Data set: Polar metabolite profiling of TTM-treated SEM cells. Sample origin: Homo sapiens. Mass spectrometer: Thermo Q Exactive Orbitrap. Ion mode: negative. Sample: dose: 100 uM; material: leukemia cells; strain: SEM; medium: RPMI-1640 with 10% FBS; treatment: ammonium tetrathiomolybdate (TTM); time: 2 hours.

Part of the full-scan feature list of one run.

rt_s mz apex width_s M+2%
568 124.988 5.5e5 25 -
568 341.051 5.4e5 23 -
568 224.020 5.2e5 17 -
568 346.991 4.9e5 14 -
568 215.056 4.5e5 21 -
568 372.074 4.3e5 22 -
568 362.072 3.9e5 35 -
568 291.083 2.7e5 17 -
569 317.051 2.8e6 20 -
569 381.104 2.6e6 21 -
569 309.046 1.8e6 21 -
569 146.039 1.4e6 6 -
569 254.066 1.1e6 11 -
569 448.077 7.1e5 14 -
569 330.083 7.0e5 23 -
569 139.003 6.7e5 20 -
569 328.067 4.8e5 47 -
569 336.093 4.1e5 18 -
569 213.004 4.0e5 8 -
569 124.040 3.9e5 86 -
569 420.114 3.9e5 29 -
569 178.014 3.5e5 17 -
569 312.072 3.3e5 16 -
570 198.040 3.1e6 24 -
570 377.072 2.8e6 22 57
570 363.056 2.2e6 17 -
570 259.045 2.0e6 52 -
570 205.035 1.9e6 28 -
570 249.061 1.4e6 23 -
570 232.046 1.3e6 14 -
570 257.030 1.3e6 30 -
570 314.051 1.3e6 17 -
570 348.093 1.1e6 17 -
570 395.083 1.1e6 22 -
570 351.057 1.1e6 23 -
570 301.056 1.0e6 39 -
570 353.072 1.0e6 48 -
570 147.043 9.6e5 10 -
570 405.067 9.5e5 39 -
570 243.050 9.2e5 43 -
570 389.072 8.6e5 25 -
570 216.051 7.6e5 21 -
570 318.083 7.4e5 35 -
570 218.038 7.4e5 13 -
570 419.083 7.3e5 28 -
570 283.045 7.1e5 23 -
570 387.057 7.0e5 18 -
570 444.078 7.0e5 14 -
570 437.093 6.9e5 21 -
570 137.024 6.4e5 26 -
570 344.061 6.4e5 16 -
570 306.082 6.3e5 22 -
570 371.062 6.3e5 14 -
570 167.035 6.2e5 62 -
570 353.053 6.2e5 39 -
570 386.072 5.4e5 25 -
570 235.036 4.5e5 17 -
570 373.078 4.5e5 22 -
570 254.030 4.2e5 21 -
570 222.004 3.9e5 24 -
570 296.041 3.7e5 28 -
570 425.093 3.6e5 69 -
570 398.072 3.6e5 14 -
570 431.082 3.5e5 36 -
570 436.109 3.5e5 32 -
570 465.088 3.5e5 25 -
570 374.073 3.5e5 62 -
570 467.104 3.4e5 20 -
570 252.014 3.4e5 58 -
570 268.046 3.3e5 38 -
570 459.077 3.1e5 9 -
570 425.073 2.8e5 20 -
571 449.074 3.1e6 13 -
571 257.981 2.9e6 5 -
571 393.067 2.8e6 20 17
571 214.048 2.6e6 13 -
571 152.059 2.6e6 11 -
571 321.046 2.4e6 16 -
571 384.057 2.1e6 14 -
571 287.040 2.0e6 54 -
571 299.040 1.9e6 20 -
571 168.027 1.9e6 13 -
571 337.077 1.8e6 27 -
571 271.045 1.7e6 17 -
571 292.067 1.6e6 15 -
571 365.072 1.6e6 48 -
571 351.073 1.6e6 15 -
571 356.062 1.5e6 15 -
571 240.051 1.4e6 15 -
571 298.056 1.1e6 18 -
571 361.077 1.1e6 20 -
571 391.088 1.1e6 18 -
571 291.072 1.1e6 20 -
571 375.057 1.1e6 77 -
571 276.072 9.9e5 48 -
571 346.077 9.7e5 17 -
571 155.000 9.7e5 9 -
571 282.061 9.6e5 10 -
571 339.057 9.2e5 18 -
571 272.041 9.1e5 47 -
